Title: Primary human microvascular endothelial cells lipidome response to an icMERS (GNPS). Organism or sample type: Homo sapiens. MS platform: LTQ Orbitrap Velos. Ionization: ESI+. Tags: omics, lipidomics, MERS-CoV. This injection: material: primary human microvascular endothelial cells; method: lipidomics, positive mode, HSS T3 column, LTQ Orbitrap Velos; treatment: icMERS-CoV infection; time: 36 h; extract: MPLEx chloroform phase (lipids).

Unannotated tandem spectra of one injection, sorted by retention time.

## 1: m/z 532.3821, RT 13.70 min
           MZ Rel. Int. (%)
     121.0644            33
     133.0856           100
     147.0801            13
     149.0958             4
     165.0907            50
     167.1062             4
     177.1117            29
     191.1060             5
     209.1168            24
     221.1377             5
     233.1895            45
     259.2053             5
     277.2157            87
     315.1794             7
     321.2417            12
     359.2049             6
     403.2318            34
     515.3571            14

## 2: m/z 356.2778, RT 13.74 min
           MZ Rel. Int. (%)
     227.1086           100
     300.3322             3
     320.2368             6
     339.2234            58

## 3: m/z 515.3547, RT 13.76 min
           MZ Rel. Int. (%)
     133.0877             8
     177.1205             7
     209.1069             5
     221.1248             3
     277.2466            17
     279.1926             5
     303.2695             4
     315.2003             5
     321.2580            32
     359.2449             3
     403.2647           100
     427.2951             6
     471.3495             5

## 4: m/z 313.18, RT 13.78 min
           MZ Rel. Int. (%)
     135.0427            18
     191.0948           100
     284.2614             7
     285.2624             6
     295.1470            13

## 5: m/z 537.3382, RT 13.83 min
           MZ Rel. Int. (%)
     253.3151             5
     280.9969             5
     407.4100             4
     425.2568             6
     437.1877            33
     437.9641            11
     463.5067             5
     474.7741            20
     477.2798            16
     479.3105            10
     502.4791             7
     504.1844            20
     507.3318             6
     516.2408             6
     519.3625            37
     520.2545           100
     528.2534            18
     528.9563             8

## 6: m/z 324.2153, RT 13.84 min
           MZ Rel. Int. (%)
     123.1630             3
     268.1685             4
     279.1451           100
     288.2248             4
     289.2702             4
     306.2686            24
     307.2599            37

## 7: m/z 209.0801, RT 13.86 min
           MZ Rel. Int. (%)
     121.1569            14
     125.1561             4
     149.0128           100
     167.0344            58
     191.0745            97

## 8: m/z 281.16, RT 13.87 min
           MZ Rel. Int. (%)
     123.1575             6
     149.0656            13
     150.0319            13
     151.0638            18
     165.0855             4
     179.1732             4
     197.2394             3
     205.1095            28
     206.1342            45
     207.0847           100
     221.1244             8
     223.2085            15
     225.1819             6
     235.2426            11
     239.2208             5
     245.2390            23
     263.2350            77
     264.2145             5

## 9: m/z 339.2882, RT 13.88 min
           MZ Rel. Int. (%)
     123.1168             3
     151.1250             8
     217.1201            18
     275.2507             6
     283.1305            23
     293.2230             7
     303.2491            13
     321.2594           100

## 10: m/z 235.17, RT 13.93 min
           MZ Rel. Int. (%)
      69.0393             9
      97.1226            21
     109.1219             9
     111.0996             9
     113.0987            10
     135.1062             7
     137.0623            19
     149.1019             7
     151.0814            48
     161.1110            12
     165.1021            57
     175.0750            10
     177.2148             9
     179.1192            40
     189.1742            14
     193.1162            20
     207.1920            19
     217.1382           100

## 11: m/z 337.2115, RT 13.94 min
           MZ Rel. Int. (%)
     109.1258             5
     137.0429             4
     151.1823             5
     177.2218             8
     179.1585             5
     191.2152            12
     195.1288             6
     209.1814             9
     235.1991             4
     251.2972             5
     263.2186             5
     277.2933             5
     279.2769             4
     281.1585            11
     291.2570             4
     301.2685            28
     319.2715           100
     320.3016            17

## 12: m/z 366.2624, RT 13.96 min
           MZ Rel. Int. (%)
     149.0590             4
     297.1030             8
     306.1795             4
     308.2314             8
     309.3594             3
     311.1876             4
     320.2875             3
     321.3622             3
     330.3466             9
     331.2782            11
     348.2761           100
     349.2796            44

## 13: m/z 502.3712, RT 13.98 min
           MZ Rel. Int. (%)
     361.2957            16
     373.1804            19
     430.8357             4
     484.4228             9
     485.3949           100
     493.8942            30

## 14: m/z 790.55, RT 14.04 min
           MZ Rel. Int. (%)
     227.1723            32
     359.2059             4
     605.6073            50
     773.5294           100

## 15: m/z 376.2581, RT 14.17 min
           MZ Rel. Int. (%)
     157.1631             5
     209.2037             6
     259.2142            12
     260.2888             6
     274.1693            23
     275.1946            18
     291.1927            29
     292.1703            32
     293.1577            34
     302.3143            18
     318.1903            10
     319.2192             8
     320.2896             9
     330.3344             6
     341.2353            10
     348.3619             5
     358.2219           100
     359.1859            41

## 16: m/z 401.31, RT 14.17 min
           MZ Rel. Int. (%)
      98.9839             8
     101.0958            16
     102.0989             9
     109.1012             4
     123.1169             3
     124.9995             4
     143.0103            24
     145.0142            11
     149.0603             6
     199.0726           100
     200.0762            72
     201.0773            98
     299.1619            10
     300.1653            24
     301.1665            45
     340.2288             5
     365.3207             4
     383.3261             6

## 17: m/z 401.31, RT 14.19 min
           MZ Rel. Int. (%)
     199.0591             6
     200.0802             4
     201.0854             5
     299.1914            15
     300.2208            27
     301.2076            64
     383.3015            13
     384.2985           100

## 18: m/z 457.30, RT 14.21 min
           MZ Rel. Int. (%)
     313.1912             4
     383.3087             4
     397.2779             4
     399.1983           100
     401.2882             6
     411.2032             3
     421.4808             3
     425.3925             3
     439.3016            20
     440.3596            13

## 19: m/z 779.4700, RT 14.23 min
           MZ Rel. Int. (%)
     271.1871            11
     501.1210            11
     594.4974            16
     613.0657            12
     649.4471            13
     671.0244            14
     677.4164            20
     679.4467            86
     680.1919            14
     716.5007            13
     719.6300            25
     721.3978            14
     744.6364            24
     749.9075            21
     761.4824            74
     762.3387           100
     763.2797            22
     770.7162            50

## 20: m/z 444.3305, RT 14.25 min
           MZ Rel. Int. (%)
     121.0645            33
     133.0857            52
     147.0801             7
     165.0908            49
     177.1117            11
     209.1169            23
     227.1276             8
     233.1896            17
     271.1535             7
     277.2158            29
     315.1795           100
     321.2413             3
     427.3044            10

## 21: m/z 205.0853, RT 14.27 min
           MZ Rel. Int. (%)
     109.1481            11
     121.1288             6
     135.1380            32
     147.1944             3
     149.0533           100
     177.1786             4
     187.2335            13

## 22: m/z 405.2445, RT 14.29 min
           MZ Rel. Int. (%)
     169.1457             4
     170.1434            16
     303.1823           100
     375.2585            81
     387.2881             4

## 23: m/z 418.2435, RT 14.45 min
           MZ Rel. Int. (%)
     109.1297             7
     123.1620             9
     288.2413             8
     292.3309             8
     316.3008            31
     317.2776            26
     318.3163             6
     321.3072             7
     334.3539            20
     360.3348            11
     372.3978            67
     373.3314            20
     374.2708             8
     382.4201            10
     383.3651            16
     390.3119            10
     400.2795           100
     401.2492            87

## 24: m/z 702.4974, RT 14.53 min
           MZ Rel. Int. (%)
     227.1879            34
     359.2878             3
     684.9654            10
     685.5753           100

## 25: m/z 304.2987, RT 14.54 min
           MZ Rel. Int. (%)
      99.1028             4
     123.1229             5
     149.1138             6
     150.1944             6
     205.1520             5
     206.2052             5
     213.2311             5
     218.2102             6
     220.1874             8
     230.0763             6
     244.2999             9
     248.2116            19
     262.1495             6
     269.2820             5
     276.2598             6
     286.2291           100
     287.1484            61
     287.7566             7

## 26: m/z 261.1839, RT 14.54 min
           MZ Rel. Int. (%)
     135.0803             5
     139.1116             3
     149.0595            14
     149.0958             4
     159.0801             2
     163.1116             2
     173.0957             4
     175.1114             3
     177.0907            30
     187.1115             5
     191.1063            12
     201.1272             6
     205.1220             4
     215.1426             2
     217.1584             3
     233.1512             5
     243.1740             8
     261.1843           100

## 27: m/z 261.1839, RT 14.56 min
           MZ Rel. Int. (%)
     107.1277            22
     121.1285             6
     123.0721             6
     135.0797            14
     149.1915            29
     163.1193            15
     177.1313            60
     187.1761             9
     189.1954             6
     191.1313            68
     201.1171            10
     203.1509            21
     205.1774            33
     217.2408             9
     219.2641             7
     233.1758            12
     243.2074           100
     244.1061             6

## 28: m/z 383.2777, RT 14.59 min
           MZ Rel. Int. (%)
      93.0695             3
     121.0645           100
     133.0857            43
     147.0803            11
     149.0592             4
     165.0907            85
     177.1117             8
     183.1015             9
     191.1063             4
     209.1168            22
     227.1275             5
     233.1894            18
     271.1534            76
     277.2158            17

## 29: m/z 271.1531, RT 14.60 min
           MZ Rel. Int. (%)
      93.0694             8
     121.0644           100
     133.0856            14
     147.0801             7
     165.0907            33
     209.1166             3

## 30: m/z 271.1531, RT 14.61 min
           MZ Rel. Int. (%)
      89.0732            29
     121.0987            10
     133.0786            30
     165.1036           100
     177.0982            31
     183.0746            15
     209.1167            51
     227.1103             9
     253.1781            18

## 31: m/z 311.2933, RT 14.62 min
           MZ Rel. Int. (%)
      95.1201            25
     109.0951            51
     111.1176            11
     123.1334            34
     125.1089            14
     127.1387            17
     137.1335            25
     149.1496            14
     151.1770           100
     165.1820            49
     177.2163            11
     179.1850            26
     191.1699            29
     233.1888            23
     255.1694            11
     265.2199            10
     275.2359            86
     293.2458            96

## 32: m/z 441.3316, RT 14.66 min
           MZ Rel. Int. (%)
     291.2846             4
     309.2573             3
     315.1620           100
     334.8069            16
     381.3442             5
     391.6784             4
     423.3267            13
     424.3040             5
     432.7001             7

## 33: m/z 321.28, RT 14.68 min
           MZ Rel. Int. (%)
     109.0608             8
     123.0780            11
     137.0882             6
     149.0706            10
     151.0898            11
     193.1350             6
     209.1456            15
     233.1266             8
     237.2043             8
     251.1505             7
     261.2959             9
     263.1987             8
     265.2027            14
     275.2368             7
     285.2075            16
     291.1815             8
     303.2248           100
     304.1627             6

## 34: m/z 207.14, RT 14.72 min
           MZ Rel. Int. (%)
      57.0341            21
      85.0969            14
      99.0928             4
     101.0688            24
     119.1308            12
     121.0655             8
     123.1333            45
     131.1683             5
     133.0381             9
     135.1740             8
     137.0981            43
     147.1437            12
     151.1843            53
     163.2065            39
     165.1315            27
     171.1443             6
     179.2045            13
     189.0778           100

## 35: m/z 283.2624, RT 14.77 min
           MZ Rel. Int. (%)
      95.1194             7
      99.0985             8
     109.1173            10
     137.1545            14
     141.1066             9
     149.1917             5
     151.1132            18
     163.1698             8
     165.1973             7
     191.2057             9
     205.2479             5
     223.2206             4
     225.2529             5
     227.0683            11
     237.2180             5
     239.1523             5
     247.2723            57
     265.2742           100

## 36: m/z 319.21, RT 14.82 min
           MZ Rel. Int. (%)
     123.1433             4
     135.0567             5
     137.1753             9
     149.0365            17
     151.1169            13
     165.0698             6
     179.1284            11
     197.1381            40
     207.0269            24
     217.2521             9
     221.2386             4
     235.1648             4
     261.2472             5
     263.0960           100
     273.2570             9
     283.1888             5
     301.2028            97
     302.1264             4

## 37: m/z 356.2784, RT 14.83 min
           MZ Rel. Int. (%)
     121.0644            35
     133.0855            18
     139.0751             6
     165.0906            52
     209.1165             5
     227.1273           100
     268.2045             4
     320.2545             4
     356.2820            22

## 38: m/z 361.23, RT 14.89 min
           MZ Rel. Int. (%)
     109.1043             9
     123.1174             7
     149.0700            13
     191.2047             7
     203.2047            10
     221.2592             7
     235.1064             8
     249.2034             8
     259.2679             8
     261.1333           100
     301.2092             8
     303.2854            11
     305.3078            10
     315.2807            11
     319.3390             9
     333.3065             7
     343.3196           100
     344.1697             9

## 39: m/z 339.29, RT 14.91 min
           MZ Rel. Int. (%)
     151.1204             8
     197.1583             3
     217.1156            18
     275.2554             5
     283.1344            25
     285.2032             4
     293.2476            10
     303.2445            12
     321.2648           100

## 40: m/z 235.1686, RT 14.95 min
           MZ Rel. Int. (%)
      95.0850             3
      97.1006             2
     123.0438             1
     133.0644             1
     135.0802             3
     137.0593             2
     147.0801             4
     149.0957             2
     151.0750            15
     161.0957             3
     165.0906            22
     175.1114             3
     177.1270             1
     179.1063             8
     189.1271             1
     193.1217             2
     217.1582             9
     235.1687           100

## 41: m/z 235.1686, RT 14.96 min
           MZ Rel. Int. (%)
      83.1028            16
     113.1220             6
     123.1475             9
     135.0891            10
     137.0685            14
     149.0801             6
     151.0898            58
     161.1094            14
     163.1818             4
     165.0967            96
     175.1041             9
     177.2259             9
     179.1156            48
     189.1492             7
     191.2209             4
     193.1578            25
     207.2156            14
     217.1997           100

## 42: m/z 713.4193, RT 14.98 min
           MZ Rel. Int. (%)
     159.0584             7
     216.0778           100
     242.2753             3
     298.1805            52
     416.2632            12
     459.2557             4
     499.3187            87
     500.3682             5
     538.3873             8
     581.4191            50

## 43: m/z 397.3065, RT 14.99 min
           MZ Rel. Int. (%)
     149.1164             3
     271.1421           100
     275.1472             9
     337.3138             6
     351.3101             9
     355.2449            18
     361.4086             5
     379.2927            36

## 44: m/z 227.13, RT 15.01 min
           MZ Rel. Int. (%)
      89.0869            10
     121.0870             8
     133.0943            32
     139.0639             9
     165.1037           100
     169.0760             5
     183.0868             6
     191.2101             7
     209.1178            32

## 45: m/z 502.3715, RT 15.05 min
           MZ Rel. Int. (%)
     361.3146            20
     373.2217            18
     484.4155            10
     485.4001           100

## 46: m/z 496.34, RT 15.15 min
           MZ Rel. Int. (%)
     104.0908             6
     184.0556            39
     478.3642           100
     479.4572            11

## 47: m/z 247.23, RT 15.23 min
           MZ Rel. Int. (%)
      89.0733            24
     107.0722           100
     124.0818             4
     135.0453             5
     149.1454             8
     151.1613             4
     163.1667             8
     177.1656            11
     191.1285            14
     219.2666             3
     229.1859            17

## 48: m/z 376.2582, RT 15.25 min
           MZ Rel. Int. (%)
     255.1342            12
     259.2231             9
     260.1950            14
     274.1756            30
     275.1514            27
     291.2164            47
     292.1799            52
     293.2526            31
     302.2688            21
     316.3705             8
     317.3246             7
     318.2205            15
     319.2281             8
     330.2950             7
     331.2470            11
     341.2269             8
     358.2681           100
     359.1750            40

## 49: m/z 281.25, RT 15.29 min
           MZ Rel. Int. (%)
     109.1067             9
     123.1166            11
     137.1242             6
     149.1294             5
     155.1902             5
     165.2037             6
     169.0533             4
     205.1910             9
     206.1248             6
     207.1190            19
     211.1988             4
     221.2759             4
     223.2303            21
     225.2077             9
     239.2632             5
     245.2584            35
     263.2581           100
     264.3171             7

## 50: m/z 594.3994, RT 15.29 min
           MZ Rel. Int. (%)
     101.0592             6
     107.0487             3
     119.0700             4
     135.0801           100
     151.0153            10
     173.0957            56
     175.1112             7
     175.1323             7
     184.0730            13
     191.1063             9
     227.2000             5
     233.1893             3
     235.1324             7
     253.1430            16
     305.1520             5
     309.2052            53

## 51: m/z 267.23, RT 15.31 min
           MZ Rel. Int. (%)
      95.0850            14
      98.9837            11
     109.1008            15
     113.0594             9
     123.1165            14
     137.1322            21
     141.0908             7
     151.1478            14
     165.1269             9
     165.1632             6
     179.1427             8
     183.1376            30
     209.1895             8
     221.2261             7
     225.2211             6
     231.2103             9
     249.2209            34
     267.2309           100

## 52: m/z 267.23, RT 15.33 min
           MZ Rel. Int. (%)
      95.1176             4
     109.1148             8
     111.1028             5
     123.1307            12
     137.0914             9
     151.1461            12
     155.1504             5
     165.1465            14
     169.1440             6
     179.2045             7
     183.1379            18
     191.1802             5
     197.1630             7
     209.1435             9
     211.2205            16
     221.2270            18
     231.2463            20
     249.2098           100

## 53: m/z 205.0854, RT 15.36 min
           MZ Rel. Int. (%)
     107.0719             6
     121.1605             8
     123.0718             7
     131.0578             3
     135.1027            54
     145.1387             4
     149.0670           100
     177.1976            14
     187.1682            11

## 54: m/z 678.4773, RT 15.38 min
           MZ Rel. Int. (%)
     121.0644            19
     131.0700             8
     133.0856           100
     147.0801            14
     149.0231             5
     149.0957             7
     163.1113             5
     165.0906            25
     175.0959             5
     177.1118            25
     191.1059             5
     193.1218             4
     209.1167            10
     247.2052            60
     273.2206             8
     291.2312            86
     335.2572             4
     661.2252             7

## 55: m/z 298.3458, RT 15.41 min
           MZ Rel. Int. (%)
     111.1145             4
     154.1604             5
     200.1756             6
     252.2812             4
     256.3185             4
     262.2680             7
     263.2707            39
     270.3191            48
     280.3150            90
     281.2741           100

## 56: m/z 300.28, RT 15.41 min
           MZ Rel. Int. (%)
     123.1158             1
     140.1432            34
     239.2371             5
     263.7329            15
     264.2350             2
     300.2769           100

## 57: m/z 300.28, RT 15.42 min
           MZ Rel. Int. (%)
     217.1962             5
     240.2676             5
     244.0218            16
     247.1843             5
     254.2388             4
     263.8644           100
     265.2860            14
     272.2494             5
     282.2515            67
     283.2901            87
     291.7099            21
     292.3435            11

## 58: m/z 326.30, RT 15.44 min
           MZ Rel. Int. (%)
     284.2945            22
     298.3098           100

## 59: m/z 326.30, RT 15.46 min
           MZ Rel. Int. (%)
     183.1523            48
     251.0222             5
     265.2810             3
     267.2185             4
     268.2614             5
     270.2080             8
     281.2197             3
     284.2551            19
     290.3071             6
     291.3155            10
     298.3033           100
     308.2764            64
     309.2672            50

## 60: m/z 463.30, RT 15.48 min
           MZ Rel. Int. (%)
     195.2163             7
     209.2592             6
     255.1842            30
     333.2787             5
     351.3425             8
     370.7038             8
     376.3514            14
     389.3037             6
     403.2600            16
     405.3529            54
     407.3164             7
     418.4003             5
     427.3329            13
     431.3025             6
     445.3524           100
     446.3610            30
     454.7331            40
     455.4681            11

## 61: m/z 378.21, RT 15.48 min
           MZ Rel. Int. (%)
      92.9151             5
     123.1165             6
     136.0518             6
     139.0896             6
     147.1931             5
     149.0595             7
     233.1501             9
     234.1537            18
     252.2178             5
     260.1337             6
     275.7213             5
     297.8670             5
     300.6862             5
     303.2272            21
     304.2316           100
     325.9337             5
     360.2950            13

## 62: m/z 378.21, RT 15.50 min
           MZ Rel. Int. (%)
      97.1132             7
     111.1244             6
     195.1516             7
     227.2479             7
     234.2465            12
     247.9730             6
     280.3344             6
     294.3283             8
     303.3545            13
     304.2158            75
     305.1115             7
     308.2859            15
     320.3399             7
     332.3896            20
     333.3088             8
     342.3941            15
     360.3157           100
     361.3324            52

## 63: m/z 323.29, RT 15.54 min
           MZ Rel. Int. (%)
     109.1324             7
     123.0988            14
     137.1310             4
     151.1629             6
     165.2114             4
     177.2188             4
     179.1024             4
     191.2135             5
     211.2310             4
     221.2129             3
     239.2616             4
     249.2701             4
     263.2931             5
     265.2677             8
     267.1312             8
     277.2717             6
     287.3015            21
     305.2997           100

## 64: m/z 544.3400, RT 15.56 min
           MZ Rel. Int. (%)
     184.0628            75
     227.1316             9
     432.4847             4
     441.4267             8
     470.4565             3
     471.3277             7
     481.4098             3
     485.2783            15
     498.4008             4
     499.3998             6
     509.4000             8
     526.3575           100
     527.3657            17
     535.7380             6

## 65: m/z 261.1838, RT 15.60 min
           MZ Rel. Int. (%)
      89.1204             6
     107.0820            22
     135.1295            14
     139.0797             5
     149.1108            24
     151.1771             7
     163.1763            20
     165.1245             4
     173.1379             4
     175.1689             5
     177.1669            56
     191.1549            48
     203.1867            15
     205.1833            31
     217.2654            11
     219.2098             5
     233.1965            14
     243.2051           100

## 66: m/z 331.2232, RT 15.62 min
           MZ Rel. Int. (%)
     149.0599             4
     191.2337             3
     209.1577             3
     247.1448             4
     261.1430           100
     271.2650             3
     275.2966             3
     303.2964             8
     313.2953            15

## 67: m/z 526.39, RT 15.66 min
           MZ Rel. Int. (%)
     227.2393            14
     255.1935             3
     375.9111             8
     385.3063            91
     508.3391            22
     509.3882           100
     517.8629            14
     518.4956             3

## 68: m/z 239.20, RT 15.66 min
           MZ Rel. Int. (%)
      95.0850            37
      97.1008            15
     109.1008            65
     113.0593            60
     123.0801            33
     123.1165            63
     127.0752            18
     137.0958            32
     137.1323            52
     141.0906            15
     151.1114            31
     155.1063            24
     165.1271            23
     183.1376            16
     193.1946            56
     203.1791            22
     221.1897            59
     239.1995           100

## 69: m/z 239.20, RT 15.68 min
           MZ Rel. Int. (%)
     109.1080             7
     111.1386             4
     123.1001            12
     133.1041             3
     137.1635            11
     141.1454             5
     151.1095             5
     155.1054             8
     165.2028            19
     169.1435             8
     179.2059             4
     181.1678             4
     183.1592             8
     193.2245            61
     203.2204            13
     221.2028           100

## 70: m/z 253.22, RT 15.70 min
           MZ Rel. Int. (%)
      71.0982             4
      95.1174             5
     125.1678             7
     127.1624             7
     151.1106            24
     165.1366             9
     169.1907             9
     183.1565             6
     193.1097             4
     195.2242             4
     197.1416             9
     211.1896             5
     217.1832            11
     235.1953           100
     236.2596             4

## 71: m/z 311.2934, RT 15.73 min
           MZ Rel. Int. (%)
      95.0954            21
     109.1035            50
     123.1134            34
     125.0981            13
     127.1014            16
     137.1059            27
     149.1378            15
     151.1022           100
     165.1538            49
     191.2430            30
     193.1532             9
     205.1647            15
     233.1888            23
     255.1439            13
     265.1941             9
     267.2819             9
     275.2462            86
     293.2218            83

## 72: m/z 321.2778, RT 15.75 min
           MZ Rel. Int. (%)
     123.1238             8
     137.0718             6
     149.0808             8
     151.1486            13
     163.1094            10
     179.1474             6
     181.1136             7
     195.0920             8
     209.1340            19
     219.1736             7
     237.1059            10
     261.2690             6
     263.2926            12
     265.1861            12
     275.1866             7
     285.2094            15
     291.1401            13
     303.2391           100

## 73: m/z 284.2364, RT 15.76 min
           MZ Rel. Int. (%)
     109.0810             4
     123.1436             4
     124.1346             6
     141.1760             5
     151.1706             4
     163.1655             3
     166.1798             5
     178.2151             5
     224.0909             3
     225.2140             3
     228.1983             3
     239.2082            14
     248.2545            23
     249.2083             3
     253.2793             5
     256.2498            25
     266.2517           100
     267.2588            15

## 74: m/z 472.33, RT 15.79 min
           MZ Rel. Int. (%)
     315.1721            73
     343.1394             9
     427.2891           100
     428.1074             5
     437.2393             5
     455.3673            53
